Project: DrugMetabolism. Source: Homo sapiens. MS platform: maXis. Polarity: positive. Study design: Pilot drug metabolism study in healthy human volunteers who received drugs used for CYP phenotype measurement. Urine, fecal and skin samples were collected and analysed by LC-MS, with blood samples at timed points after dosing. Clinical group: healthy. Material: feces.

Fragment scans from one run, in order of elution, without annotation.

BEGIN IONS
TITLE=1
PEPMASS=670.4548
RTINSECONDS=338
670.4553 999
668.4647 111
667.4462 109
667.5375 109
215.1378 106
145.1019 76
667.1162 72
667.4837 72
180.9213 67
460.9027 65
667.3264 65
407.2175 61
439.3268 59
667.9734 59
329.1970 56
337.1004 54
536.8149 54
585.0943 54
377.2449 52
667.7908 52
668.7893 52
430.1063 50
523.0218 50
644.6387 50
333.1994 48
325.2009 46
241.8885 43
305.1436 43
368.1080 43
430.3072 43
265.1736 41
284.1615 41
451.2292 41
623.9806 41
667.9132 41
177.1517 39
END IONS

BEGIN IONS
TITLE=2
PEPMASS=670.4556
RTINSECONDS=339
670.4609 999
667.4500 253
668.1290 169
667.7835 84
668.4531 69
162.9097 61
389.2787 59
447.2867 56
189.1448 55
273.1897 53
188.2411 52
613.5378 52
291.2247 45
356.2758 45
507.4380 44
408.7544 42
85.0972 41
609.9138 41
668.3906 41
668.5156 41
215.1456 39
311.2065 39
337.1047 39
644.6152 39
642.1391 38
667.9725 38
299.1897 36
353.0766 36
377.8116 36
410.2431 36
158.1270 34
271.2675 34
233.1747 33
393.1363 33
401.3281 33
189.0134 31
END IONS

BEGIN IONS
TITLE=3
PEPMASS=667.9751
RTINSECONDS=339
665.4377 999
643.5854 522
664.4650 425
666.4398 358
665.5052 350
157.1032 343
659.4683 306
323.7388 276
498.3081 268
215.1434 261
81.0686 224
244.1644 224
345.2276 224
619.3979 224
533.4747 216
233.1388 209
611.3694 209
658.0873 209
233.1672 201
175.1345 186
616.5214 186
153.0045 179
311.2227 179
338.0997 179
495.3318 179
536.2516 179
566.4023 179
381.1219 171
419.3372 171
447.2995 171
480.9939 171
302.2074 164
526.2850 164
351.1333 157
362.0131 157
503.3306 157
END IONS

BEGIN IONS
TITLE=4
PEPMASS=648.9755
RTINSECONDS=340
337.1063 999
338.1090 130
175.1331 114
117.0887 70
204.1589 62
137.1067 55
108.0843 41
291.2198 39
166.1248 33
END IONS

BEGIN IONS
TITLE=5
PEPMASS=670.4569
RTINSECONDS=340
670.4580 999
667.7963 89
667.4473 87
233.1709 71
302.2103 46
668.1221 43
117.0943 42
447.3347 41
293.1380 40
635.1561 35
668.4941 34
345.1032 28
373.8180 28
667.3644 28
668.4296 28
311.1905 27
365.1357 27
352.8099 26
448.3036 26
609.0306 26
191.0509 25
331.2189 25
371.7958 25
424.9413 25
431.1027 25
606.1304 25
667.9670 25
668.1631 25
135.0952 24
507.4372 24
659.9481 23
END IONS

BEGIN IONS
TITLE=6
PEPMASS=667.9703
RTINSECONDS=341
665.4342 999
175.1355 940
337.1032 714
645.5992 654
121.0114 619
137.0073 619
665.4855 476
664.4542 416
355.0768 404
664.9494 404
273.1890 393
351.2476 393
215.1505 381
428.0973 357
663.1119 357
391.2994 345
446.3190 345
666.4446 321
415.2584 309
656.9716 309
371.2292 297
591.5876 297
209.1133 286
324.0944 286
170.9948 274
247.0301 274
293.2184 274
659.2193 274
END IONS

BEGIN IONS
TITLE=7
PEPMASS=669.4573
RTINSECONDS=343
669.4495 999
667.4542 767
667.7979 295
244.1678 199
337.1043 129
153.1059 123
644.5833 120
667.0380 120
126.0806 113
666.4498 113
99.0754 110
175.1367 110
306.2078 106
117.0844 103
620.2404 103
667.0828 100
666.5051 93
366.1457 90
200.0304 83
647.4232 83
82.0306 80
389.2482 80
389.2943 80
502.2003 80
529.4526 80
153.0017 76
345.1078 76
357.1840 76
438.2780 76
619.4163 76
244.1293 73
346.0242 73
361.0442 73
415.0918 73
448.3039 73
463.2723 73
END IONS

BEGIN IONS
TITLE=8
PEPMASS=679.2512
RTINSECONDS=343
365.1358 999
337.1044 454
366.1394 246
338.1085 87
175.1353 55
204.1526 48
677.4867 34
END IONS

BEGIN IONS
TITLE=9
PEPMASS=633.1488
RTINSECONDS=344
633.1498 999
373.1031 134
117.0884 78
224.0650 52
223.0648 44
371.1104 44
357.0711 43
355.0861 40
372.0984 40
630.8776 38
374.0986 37
631.4418 34
630.3889 33
356.0730 31
99.0762 30
302.0599 25
448.1238 24
233.1772 24
166.1291 22
337.1092 22
137.1022 21
285.0117 21
465.3457 20
631.3834 20
297.0801 20
299.0882 20
361.0293 20
157.1223 19
203.1374 19
431.1054 19
226.0608 18
268.0128 18
283.0449 17
295.2283 17
631.3302 17
321.1835 17
END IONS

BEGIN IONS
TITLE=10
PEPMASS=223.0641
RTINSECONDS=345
223.0640 999
200.9789 788
174.9949 235
169.9516 227
182.9617 203
128.9512 187
143.1071 187
177.9651 187
207.0389 162
209.0065 162
159.9445 146
212.8895 146
141.9273 138
END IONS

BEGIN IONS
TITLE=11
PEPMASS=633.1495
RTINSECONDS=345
633.1506 999
372.1017 104
374.0959 89
371.0977 80
175.1316 73
373.1032 64
630.8936 64
447.1137 59
87.0392 54
355.0746 49
300.0635 48
117.0869 46
431.0899 44
223.0718 36
159.1409 36
356.0724 34
225.0619 32
285.0103 29
298.0862 29
442.4023 26
631.3894 26
630.3830 25
185.0919 24
201.1153 24
353.2979 24
447.1541 24
591.2228 24
155.0035 23
261.0651 23
268.9905 23
299.0640 23
206.1396 22
323.1456 22
349.2702 21
361.0188 21
83.0814 20
END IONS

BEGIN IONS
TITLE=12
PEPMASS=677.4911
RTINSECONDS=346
365.1368 999
337.1048 489
175.1332 284
117.0895 140
233.1709 122
195.1501 116
366.1441 104
108.0834 95
338.1050 60
204.1544 60
166.1276 55
115.0737 50
674.4155 43
367.1474 42
137.1044 35
507.3715 33
292.2169 31
END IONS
